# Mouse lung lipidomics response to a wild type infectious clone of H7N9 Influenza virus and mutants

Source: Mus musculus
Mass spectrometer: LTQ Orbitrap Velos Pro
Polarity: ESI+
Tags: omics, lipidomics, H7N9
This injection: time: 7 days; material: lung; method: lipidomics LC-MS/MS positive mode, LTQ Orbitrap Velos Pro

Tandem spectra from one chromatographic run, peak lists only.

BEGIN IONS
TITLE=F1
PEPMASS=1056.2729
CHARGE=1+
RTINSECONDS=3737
281.1441 37
341.0428 39
355.0859 94
356.1174 40
357.1165 48
371.1276 100
373.1271 66
429.0913 45
445.1593 83
447.2006 58
END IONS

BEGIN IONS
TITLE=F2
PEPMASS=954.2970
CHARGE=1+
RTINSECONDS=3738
163.0595 3
237.0790 100
238.0795 23
239.0759 16
311.0972 4
END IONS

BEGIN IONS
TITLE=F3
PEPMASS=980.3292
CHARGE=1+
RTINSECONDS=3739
281.1135 39
355.2385 17
429.1832 62
503.2200 35
632.6185 14
835.8899 18
901.9484 25
903.3850 100
921.5250 16
962.0623 31
END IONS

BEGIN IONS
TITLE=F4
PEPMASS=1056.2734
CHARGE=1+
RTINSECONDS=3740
266.9412 28
281.0729 32
325.0197 12
341.0128 41
355.0756 100
371.0604 78
429.0895 43
445.0962 70
503.2098 13
519.1919 22
END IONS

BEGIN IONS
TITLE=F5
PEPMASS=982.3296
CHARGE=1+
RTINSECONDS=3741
355.0463 19
445.4799 17
549.1960 17
826.9977 33
835.8224 26
836.7367 18
904.8053 30
905.4519 100
963.8915 23
964.8082 22
END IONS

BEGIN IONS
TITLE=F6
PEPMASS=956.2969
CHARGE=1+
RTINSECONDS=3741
237.0786 100
238.0794 57
239.0756 72
591.2566 7
645.6805 8
774.2659 7
843.3939 10
879.7890 7
899.4474 16
900.4579 43
END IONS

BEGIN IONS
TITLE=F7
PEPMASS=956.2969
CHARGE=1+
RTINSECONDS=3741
237.0113 6
238.0699 4
239.0045 3
685.2701 4
899.6299 5
900.6476 5
906.5442 14
907.2970 100
END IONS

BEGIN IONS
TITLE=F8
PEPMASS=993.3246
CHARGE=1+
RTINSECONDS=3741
309.8257 41
411.4083 43
493.4504 57
615.6545 61
616.5642 43
829.7789 82
832.8605 40
930.0464 46
935.5646 63
976.0684 100
END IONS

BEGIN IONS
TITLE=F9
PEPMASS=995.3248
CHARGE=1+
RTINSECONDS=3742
389.3613 61
462.3038 60
657.6232 59
810.7314 89
822.8584 68
854.8177 94
870.3896 100
893.6776 71
934.7672 97
976.8138 63
END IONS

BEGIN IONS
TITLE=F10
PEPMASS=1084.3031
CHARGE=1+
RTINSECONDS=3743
268.0445 25
355.2521 34
371.0969 64
429.0627 24
444.9880 26
519.1318 36
601.4931 33
603.6189 100
605.6270 42
1067.8206 65
END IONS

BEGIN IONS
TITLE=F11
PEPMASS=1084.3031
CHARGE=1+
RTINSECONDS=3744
267.0685 18
281.0187 22
341.0692 31
355.0973 100
371.0980 81
429.1573 39
445.1910 67
579.6268 17
1066.1130 50
1067.0835 17
END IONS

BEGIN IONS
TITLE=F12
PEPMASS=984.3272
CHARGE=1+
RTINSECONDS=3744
373.4163 40
641.7224 46
770.0293 53
843.0287 49
896.0320 43
907.3333 100
924.6774 40
954.1409 41
965.9037 43
966.9718 94
END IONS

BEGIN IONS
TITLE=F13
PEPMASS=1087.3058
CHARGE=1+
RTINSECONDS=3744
281.1172 34
355.2029 90
356.1525 56
372.1833 28
429.2244 42
430.2083 42
445.1809 29
933.8381 32
1038.2706 49
1069.0032 100
END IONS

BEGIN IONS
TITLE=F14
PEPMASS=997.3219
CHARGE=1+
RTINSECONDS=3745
389.3044 42
620.4050 20
813.7279 100
814.8843 68
835.8214 60
899.0248 20
936.8156 16
954.9371 20
965.3181 16
979.1476 51
END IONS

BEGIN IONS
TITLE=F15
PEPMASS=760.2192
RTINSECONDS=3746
149.0447 41
184.0729 100
221.0839 25
281.0509 47
299.0614 58
301.0587 26
355.0695 23
359.0282 27
361.0262 23
417.0343 32
END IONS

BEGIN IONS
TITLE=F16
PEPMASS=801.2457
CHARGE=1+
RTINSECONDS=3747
184.0123 63
184.9795 5
638.7186 6
659.6451 100
660.6399 47
677.6936 3
741.6038 4
757.6930 5
782.7726 6
783.7888 6
END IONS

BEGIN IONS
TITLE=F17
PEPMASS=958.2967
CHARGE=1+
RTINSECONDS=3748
237.0789 88
238.0793 56
239.0749 100
240.0837 27
372.8997 23
624.1890 22
699.2567 27
813.1330 24
901.4660 67
902.4572 80
END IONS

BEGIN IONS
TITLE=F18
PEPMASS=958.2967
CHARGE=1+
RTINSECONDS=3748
236.9891 4
238.0806 4
239.1312 6
687.3091 3
901.6049 12
902.5439 8
907.5734 3
908.5796 12
909.2858 100
END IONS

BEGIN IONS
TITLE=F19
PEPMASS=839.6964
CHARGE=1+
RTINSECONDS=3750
183.9704 48
654.5794 19
655.7059 4
778.6266 10
779.6628 100
780.6412 34
821.8192 14
END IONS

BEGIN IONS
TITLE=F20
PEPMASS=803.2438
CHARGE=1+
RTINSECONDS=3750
183.9792 100
184.9850 8
661.6420 26
678.6826 10
679.5857 12
743.4137 9
744.6692 13
759.5751 53
760.6672 28
784.6937 8
END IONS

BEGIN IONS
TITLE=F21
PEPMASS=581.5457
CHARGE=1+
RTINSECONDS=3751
123.0914 4
239.2131 28
240.1894 21
241.1977 8
250.2879 4
257.2243 7
267.2382 18
268.2560 18
313.2592 81
563.5868 100
END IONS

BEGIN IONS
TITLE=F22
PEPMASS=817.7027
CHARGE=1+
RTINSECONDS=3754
124.9997 4
184.0730 100
185.0767 22
186.0774 10
END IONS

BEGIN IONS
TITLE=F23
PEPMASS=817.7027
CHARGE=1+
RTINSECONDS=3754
184.0019 100
185.0013 22
186.0214 11
758.6565 7
798.8088 6
799.7600 14
END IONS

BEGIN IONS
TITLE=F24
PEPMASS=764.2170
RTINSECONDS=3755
149.0451 4
184.0732 100
185.0769 12
301.0594 3
END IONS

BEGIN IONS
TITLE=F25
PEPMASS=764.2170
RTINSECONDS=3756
184.0298 100
282.0405 24
283.0379 53
284.0194 30
285.0109 27
433.1109 30
506.1210 24
507.1298 58
508.1092 29
509.1321 33
END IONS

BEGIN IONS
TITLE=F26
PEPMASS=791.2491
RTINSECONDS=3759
184.0056 100
184.9756 20
186.0019 9
605.5358 13
606.6296 4
649.6460 10
650.6085 5
747.5314 8
748.5803 3
772.7522 12
END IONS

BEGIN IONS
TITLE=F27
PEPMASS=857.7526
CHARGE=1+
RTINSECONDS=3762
104.9919 11
120.9659 6
130.0310 5
184.0731 100
205.0603 6
207.9972 16
651.8450 6
669.2004 6
691.9530 6
771.4050 6
END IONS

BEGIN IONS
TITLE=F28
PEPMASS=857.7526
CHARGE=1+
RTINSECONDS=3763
672.6298 46
673.6368 94
770.6545 27
771.5724 71
797.7698 29
798.7047 63
799.6539 35
814.6864 50
839.8545 100
840.9146 19
END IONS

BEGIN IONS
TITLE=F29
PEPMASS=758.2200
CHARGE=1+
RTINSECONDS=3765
149.0448 70
184.0731 26
221.0841 45
225.0427 35
281.0511 85
299.0617 100
341.0179 51
355.0697 44
359.0284 72
415.0366 54
END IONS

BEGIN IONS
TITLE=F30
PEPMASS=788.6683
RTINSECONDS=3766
184.0322 100
184.9962 10
603.6361 5
770.7443 13
END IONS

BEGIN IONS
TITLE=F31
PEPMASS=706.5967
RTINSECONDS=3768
95.0856 6
109.1012 5
121.1012 4
123.1168 4
184.0731 78
263.2368 11
265.2523 9
407.3153 100
409.3312 84
601.5182 64
END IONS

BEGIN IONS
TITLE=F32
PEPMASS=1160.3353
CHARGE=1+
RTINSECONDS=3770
281.0196 14
340.9650 17
355.0084 82
429.0577 93
445.0448 17
503.0931 30
577.1816 10
1110.6698 30
1111.3337 100
1125.3419 41
END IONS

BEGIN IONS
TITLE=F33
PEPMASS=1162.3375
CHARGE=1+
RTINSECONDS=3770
281.0902 10
355.1605 23
356.0933 14
357.0305 8
429.0824 34
430.0696 17
431.1049 18
503.1875 11
1113.2216 100
1127.3527 30
END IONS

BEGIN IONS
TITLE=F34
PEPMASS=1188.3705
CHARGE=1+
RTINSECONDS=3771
281.0364 29
355.0921 88
356.1192 32
429.0978 100
430.0862 64
445.1420 22
503.1579 36
504.1021 29
1112.4183 51
1126.3224 33
END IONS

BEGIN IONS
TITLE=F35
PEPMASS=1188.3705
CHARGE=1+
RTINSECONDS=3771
266.9707 9
280.9947 26
340.9789 30
355.0385 79
371.0801 13
429.1149 100
445.1350 13
503.0768 34
1111.1726 45
1125.2952 27
END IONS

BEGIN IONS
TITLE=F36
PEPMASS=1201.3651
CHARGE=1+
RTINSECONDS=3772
341.1142 39
355.1426 56
429.2789 39
433.2978 37
808.1429 67
995.2664 45
1053.6387 45
1144.1096 51
1184.0106 100
1184.9896 48
END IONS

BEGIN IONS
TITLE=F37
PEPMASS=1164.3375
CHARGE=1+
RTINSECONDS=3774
355.2128 15
356.1458 17
357.1401 27
429.1084 19
430.1154 19
431.1086 38
432.0766 14
1114.6547 14
1115.3303 100
1129.4047 47
END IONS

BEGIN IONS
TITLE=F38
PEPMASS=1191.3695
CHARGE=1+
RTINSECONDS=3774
341.0076 26
355.0823 63
356.1385 39
357.1254 36
429.1044 61
430.0767 50
431.1026 41
432.0932 28
1114.2963 100
1128.4132 34
END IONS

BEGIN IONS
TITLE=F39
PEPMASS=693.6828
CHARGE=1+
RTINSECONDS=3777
184.0551 10
437.4145 11
455.4358 14
552.6375 20
631.6895 8
648.6850 23
649.6616 16
658.7119 20
675.6328 100
676.6617 41
END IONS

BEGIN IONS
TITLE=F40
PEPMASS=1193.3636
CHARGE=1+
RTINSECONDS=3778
355.2634 28
356.0804 60
357.0758 54
430.0977 67
431.1661 99
432.2429 32
433.1501 27
1116.4788 70
1129.3962 40
1130.4452 100
END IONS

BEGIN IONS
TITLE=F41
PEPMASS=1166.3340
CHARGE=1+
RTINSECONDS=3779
132.0977 66
473.2239 62
509.1310 81
670.5994 100
690.8997 70
720.6982 66
820.8954 62
1134.7743 63
1151.3041 88
1160.2433 90
END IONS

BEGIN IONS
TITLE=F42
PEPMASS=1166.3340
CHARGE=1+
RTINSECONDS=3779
357.0025 20
431.1360 24
1116.2996 18
1117.2864 100
1131.3557 42
END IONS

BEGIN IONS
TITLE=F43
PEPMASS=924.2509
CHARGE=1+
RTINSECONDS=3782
189.2061 4
237.0789 100
238.0796 23
239.0755 15
281.3169 4
358.0782 4
465.2753 4
533.8240 4
690.6080 4
726.0912 4
END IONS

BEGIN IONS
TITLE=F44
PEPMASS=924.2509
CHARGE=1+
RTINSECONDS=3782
207.0799 9
237.0447 100
238.0508 33
239.0625 31
311.1530 17
355.0455 8
371.1224 8
429.2055 8
431.2091 7
447.2146 7
END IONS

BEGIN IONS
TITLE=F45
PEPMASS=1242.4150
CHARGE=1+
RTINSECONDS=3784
641.5642 80
754.5060 63
805.6250 54
834.7371 58
921.9073 54
957.9053 58
1042.1866 52
1171.1321 52
1182.0798 83
1206.2998 100
END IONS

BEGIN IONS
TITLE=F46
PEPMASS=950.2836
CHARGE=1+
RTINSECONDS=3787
669.3362 26
694.4369 28
810.6382 32
839.7140 25
873.1354 31
886.9340 25
890.7330 48
921.0404 26
931.9504 85
932.8369 100
END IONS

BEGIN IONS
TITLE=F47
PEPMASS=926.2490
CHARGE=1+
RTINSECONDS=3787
236.9947 100
238.1094 44
239.0340 85
240.1121 11
313.0744 23
372.7462 18
430.0515 13
461.1698 17
866.6945 18
907.8574 23
END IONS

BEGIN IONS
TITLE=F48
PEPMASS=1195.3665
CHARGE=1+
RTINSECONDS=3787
357.0548 68
359.2838 41
429.0727 45
430.1742 63
431.1214 100
432.1373 75
432.9439 78
506.1287 60
1118.3334 93
1132.4569 60
END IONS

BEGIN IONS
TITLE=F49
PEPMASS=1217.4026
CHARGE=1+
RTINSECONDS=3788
383.0888 42
601.5131 23
631.5134 25
808.0587 50
852.8519 27
1111.6327 39
1144.2833 24
1158.0518 40
1183.2638 28
1200.3253 100
END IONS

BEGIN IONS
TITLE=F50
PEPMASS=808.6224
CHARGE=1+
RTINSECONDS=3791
361.2798 11
389.3583 32
392.2987 90
417.3757 41
420.3597 100
448.3793 59
667.6097 16
748.6302 7
749.5930 23
790.6788 36
END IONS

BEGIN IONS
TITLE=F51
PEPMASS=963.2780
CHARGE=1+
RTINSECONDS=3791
371.4268 20
733.5673 17
878.6998 24
882.1027 17
899.8907 40
903.7388 56
927.9515 22
944.9872 45
945.9174 100
946.9961 16
END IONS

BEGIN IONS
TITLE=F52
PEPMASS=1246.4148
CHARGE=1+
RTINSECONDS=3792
368.4117 43
653.2849 39
814.7148 43
940.7970 41
1088.1675 39
1118.1918 41
1165.4745 53
1185.3802 45
1187.3225 60
1228.4688 100
END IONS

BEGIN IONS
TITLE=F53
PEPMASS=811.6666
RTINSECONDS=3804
184.0186 29
628.7404 4
670.6768 17
750.7939 3
751.6893 37
752.6379 100
753.6359 3
793.7212 6
END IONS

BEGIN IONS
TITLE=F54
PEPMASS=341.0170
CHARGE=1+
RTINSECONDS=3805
91.0575 4
324.9865 95
341.0177 100
END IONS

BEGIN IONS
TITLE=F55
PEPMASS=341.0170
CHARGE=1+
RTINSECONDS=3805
123.1478 8
265.1206 9
281.1378 26
285.2862 12
295.3093 12
299.3079 15
322.3008 11
323.3229 35
324.9691 100
326.0426 72
END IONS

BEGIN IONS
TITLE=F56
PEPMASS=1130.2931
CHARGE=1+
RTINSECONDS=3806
266.9678 36
281.0834 38
341.0424 57
355.1001 100
356.0885 58
371.1092 96
372.0588 63
429.2234 71
445.1920 97
446.1191 62
END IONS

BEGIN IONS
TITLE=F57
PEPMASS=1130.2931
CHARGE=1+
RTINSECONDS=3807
266.9480 25
281.0463 24
324.9708 13
340.9789 50
354.9718 100
371.1187 92
429.0618 74
445.0447 81
503.1883 18
519.1737 22
END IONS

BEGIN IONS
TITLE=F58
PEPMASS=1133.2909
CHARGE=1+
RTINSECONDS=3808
340.9332 68
355.0214 100
356.0528 83
357.0948 64
371.0254 93
372.1044 77
429.0535 63
445.1124 77
446.0681 71
447.1897 61
END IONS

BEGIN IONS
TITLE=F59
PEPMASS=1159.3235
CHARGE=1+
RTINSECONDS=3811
281.0031 58
341.1582 48
355.1405 100
356.1089 63
371.0297 57
372.1721 59
429.1248 62
430.1285 42
445.1103 88
1141.1158 58
END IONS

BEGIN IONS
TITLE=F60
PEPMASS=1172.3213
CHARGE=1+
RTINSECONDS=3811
430.2449 51
563.2545 58
612.6825 67
638.2213 46
809.7428 51
1074.8494 47
1115.8978 71
1130.3065 56
1139.7220 74
1156.0079 100
END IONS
